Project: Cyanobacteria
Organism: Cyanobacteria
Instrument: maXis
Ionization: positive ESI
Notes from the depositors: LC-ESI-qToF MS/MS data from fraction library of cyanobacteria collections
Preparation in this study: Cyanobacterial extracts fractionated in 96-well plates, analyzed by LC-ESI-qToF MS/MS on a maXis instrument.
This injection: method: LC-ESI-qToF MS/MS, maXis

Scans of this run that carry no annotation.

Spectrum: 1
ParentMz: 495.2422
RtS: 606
peak_list:
  158.967: 40
  188.104: 28
  226.952: 100
  232.130: 28
  240.233: 28
  316.221: 34
  362.922: 53
  414.277: 44
  430.921: 33
  475.308: 36
  489.808: 35
  492.550: 71
  493.320: 29
  493.546: 47

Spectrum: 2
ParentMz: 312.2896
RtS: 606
peak_list:
  71.032: 65
  102.094: 57
  111.117: 52
  158.963: 54
  226.941: 56
  237.150: 55
  243.085: 60
  243.942: 56
  244.928: 49
  257.803: 100
  267.158: 58
  273.218: 55
  310.217: 45

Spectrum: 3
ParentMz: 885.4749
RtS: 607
peak_list:
  226.951: 5
  362.931: 3
  413.264: 32
  414.269: 9
  415.278: 5
  492.544: 3
  493.564: 3
  494.564: 24
  495.299: 100
  495.566: 5
  496.300: 26
  496.557: 3
  497.306: 5
  498.309: 3

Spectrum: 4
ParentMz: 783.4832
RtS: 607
peak_list:
  189.017: 4
  226.951: 3
  243.948: 3
  282.173: 3
  301.140: 4
  307.144: 3
  393.298: 100
  394.299: 29
  395.297: 4
  413.266: 62
  414.268: 22
  524.830: 3
  718.858: 3
  780.565: 5

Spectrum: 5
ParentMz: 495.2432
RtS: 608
peak_list:
  158.960: 45
  169.060: 48
  226.948: 76
  238.954: 43
  250.946: 44
  294.934: 42
  317.107: 43
  363.938: 51
  413.267: 100
  414.272: 81
  454.375: 47
  492.303: 40
  492.554: 52
  493.223: 49

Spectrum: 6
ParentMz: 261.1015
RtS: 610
peak_list:
  97.947: 51
  112.995: 71
  125.132: 53
  217.167: 75
  259.072: 52
  259.112: 100
  259.136: 56

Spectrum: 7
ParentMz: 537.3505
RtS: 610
peak_list:
  128.139: 29
  137.092: 29
  265.960: 51
  277.211: 28
  412.170: 28
  418.325: 28
  453.773: 33
  454.822: 28
  467.361: 34
  469.303: 28
  495.295: 100
  496.299: 35
  496.372: 30
  511.311: 31

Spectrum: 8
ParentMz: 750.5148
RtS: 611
peak_list:
  171.005: 6
  189.015: 6
  240.239: 4
  281.084: 4
  287.124: 4
  301.137: 19
  302.149: 8
  360.330: 7
  413.266: 100
  413.373: 6
  414.265: 31
  415.268: 12
  683.439: 4
  747.512: 7

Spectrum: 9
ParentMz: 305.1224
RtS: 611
peak_list:
  145.127: 62
  149.026: 68
  163.040: 44
  220.213: 43
  262.089: 43
  303.102: 100
  303.140: 48
  303.189: 57
  303.299: 44

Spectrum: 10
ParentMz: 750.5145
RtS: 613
peak_list:
  171.024: 12
  193.120: 9
  269.958: 9
  302.138: 11
  303.157: 10
  339.218: 11
  397.087: 8
  413.266: 100
  414.272: 19
  415.266: 17
  430.910: 9
  564.548: 9
  683.444: 13
  739.854: 9

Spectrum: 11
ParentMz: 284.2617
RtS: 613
peak_list:
  103.075: 36
  113.118: 37
  132.983: 35
  156.990: 35
  185.117: 40
  200.204: 44
  202.168: 42
  238.100: 48
  240.914: 35
  265.861: 35
  266.278: 100
  267.290: 35
  268.300: 35
  282.072: 34

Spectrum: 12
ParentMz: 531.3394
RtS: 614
peak_list:
  115.109: 60
  133.084: 79
  188.109: 73
  201.106: 58
  226.947: 79
  270.236: 72
  293.136: 100
  352.150: 59
  386.293: 53
  406.170: 68
  528.298: 54
  529.372: 89
  529.772: 54
  529.813: 59

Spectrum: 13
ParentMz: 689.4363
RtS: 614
peak_list:
  153.159: 48
  169.075: 49
  226.953: 54
  270.977: 41
  276.234: 54
  279.152: 41
  321.075: 43
  351.840: 44
  375.221: 43
  426.171: 46
  430.916: 53
  645.049: 43
  685.512: 44
  687.403: 100

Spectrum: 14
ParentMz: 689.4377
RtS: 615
peak_list:
  147.116: 62
  157.079: 49
  158.964: 48
  255.241: 51
  331.226: 57
  331.266: 51
  383.187: 49
  391.221: 47
  523.230: 48
  663.872: 48
  685.583: 57
  686.965: 57
  687.449: 77
  689.436: 100

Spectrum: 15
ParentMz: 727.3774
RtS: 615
peak_list:
  99.045: 55
  240.899: 53
  265.961: 99
  282.042: 55
  311.247: 67
  320.875: 66
  412.203: 64
  518.725: 67
  527.028: 59
  592.812: 64
  625.457: 57
  657.358: 100
  724.522: 78
  727.372: 67

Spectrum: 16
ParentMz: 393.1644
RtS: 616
peak_list:
  149.020: 100
  174.155: 44
  191.187: 41
  229.165: 34
  241.214: 41
  252.871: 35
  275.279: 40
  313.202: 34
  315.162: 40
  319.696: 39
  353.174: 35
  362.178: 34
  391.150: 81
  391.262: 45

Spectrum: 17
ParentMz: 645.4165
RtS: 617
peak_list:
  134.015: 51
  158.963: 51
  289.150: 57
  304.978: 100
  306.188: 58
  336.778: 50
  340.281: 56
  375.190: 69
  447.389: 58
  508.790: 50
  531.312: 52
  575.396: 50
  608.378: 57
  611.414: 53

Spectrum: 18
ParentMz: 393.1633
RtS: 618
peak_list:
  146.985: 42
  147.118: 48
  149.021: 64
  158.955: 43
  189.161: 65
  253.879: 45
  257.004: 41
  282.978: 46
  332.828: 41
  362.189: 51
  389.239: 49
  390.265: 51
  391.201: 100
  391.270: 89

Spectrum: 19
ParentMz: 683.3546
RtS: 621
peak_list:
  126.968: 45
  158.963: 39
  172.984: 38
  225.037: 57
  226.952: 39
  283.260: 39
  287.124: 43
  355.092: 43
  370.228: 41
  373.936: 38
  390.950: 41
  409.349: 48
  613.333: 47
  681.416: 100

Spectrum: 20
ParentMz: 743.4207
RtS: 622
peak_list:
  226.947: 100
  284.913: 28
  332.019: 28
  335.874: 28
  339.222: 27
  360.213: 27
  363.228: 25
  430.908: 33
  446.805: 25
  469.926: 56
  605.372: 38
  717.806: 27
  741.473: 38
  743.432: 26

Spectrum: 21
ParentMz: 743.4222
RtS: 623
peak_list:
  200.952: 45
  226.951: 100
  265.956: 63
  270.986: 47
  306.899: 47
  469.916: 62
  472.911: 64
  498.896: 69
  545.368: 47
  605.364: 56
  705.523: 47
  740.428: 56
  741.510: 76
  741.791: 53

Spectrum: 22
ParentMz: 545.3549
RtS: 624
peak_list:
  127.037: 14
  131.076: 17
  137.136: 15
  293.132: 16
  333.166: 22
  338.943: 14
  345.913: 13
  406.960: 16
  419.275: 21
  453.275: 16
  481.259: 19
  529.388: 17
  542.251: 13
  543.399: 100

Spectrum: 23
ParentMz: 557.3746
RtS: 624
peak_list:
  129.052: 49
  221.138: 52
  271.995: 58
  282.092: 81
  294.937: 49
  306.899: 61
  387.334: 49
  422.878: 58
  432.921: 49
  507.153: 49
  527.339: 59
  555.314: 64
  555.382: 81
  555.474: 100

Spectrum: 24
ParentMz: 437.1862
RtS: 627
peak_list:
  135.019: 97
  226.948: 66
  252.872: 60
  256.259: 83
  258.865: 66
  300.972: 71
  301.172: 100
  320.874: 88
  368.965: 60
  371.224: 62
  417.341: 62
  432.152: 98
  434.206: 67
  434.306: 64

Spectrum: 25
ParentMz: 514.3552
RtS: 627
peak_list:
  106.951: 63
  172.858: 54
  176.070: 65
  226.954: 100
  240.899: 54
  242.927: 64
  247.093: 64
  308.890: 60
  318.794: 77
  439.271: 55
  471.100: 98
  471.383: 76
  481.245: 57
  511.570: 77

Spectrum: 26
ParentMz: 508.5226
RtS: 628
peak_list:
  158.965: 58
  172.030: 43
  226.950: 100
  256.259: 51
  284.292: 41
  306.889: 47
  421.167: 41
  437.226: 58
  439.277: 60
  441.295: 64
  447.271: 40
  451.364: 40
  505.427: 52
  506.350: 69

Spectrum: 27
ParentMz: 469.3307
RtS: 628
peak_list:
  103.035: 28
  116.051: 26
  117.054: 27
  149.033: 32
  172.115: 26
  177.114: 31
  215.125: 27
  265.964: 51
  286.063: 37
  307.105: 28
  427.278: 70
  466.535: 100
  467.251: 29
  467.535: 76

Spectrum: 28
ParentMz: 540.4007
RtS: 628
peak_list:
  185.892: 19
  265.960: 35
  287.195: 20
  291.235: 24
  293.128: 19
  355.204: 21
  397.292: 100
  398.295: 23
  471.372: 40
  523.434: 55
  537.229: 27
  537.606: 38
  538.234: 25
  538.602: 31

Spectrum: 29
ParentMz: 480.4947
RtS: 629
peak_list:
  141.164: 26
  226.953: 28
  228.269: 25
  243.743: 27
  256.262: 27
  265.300: 28
  277.195: 28
  280.154: 28
  343.135: 26
  411.150: 29
  441.300: 100
  478.221: 27
  478.443: 30
  478.852: 27

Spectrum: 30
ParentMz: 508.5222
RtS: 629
peak_list:
  188.103: 62
  226.950: 96
  256.261: 100
  257.299: 63
  262.111: 64
  264.070: 65
  276.162: 69
  306.893: 63
  422.238: 72
  467.354: 69
  471.389: 95
  492.409: 62
  505.401: 88
  506.314: 70
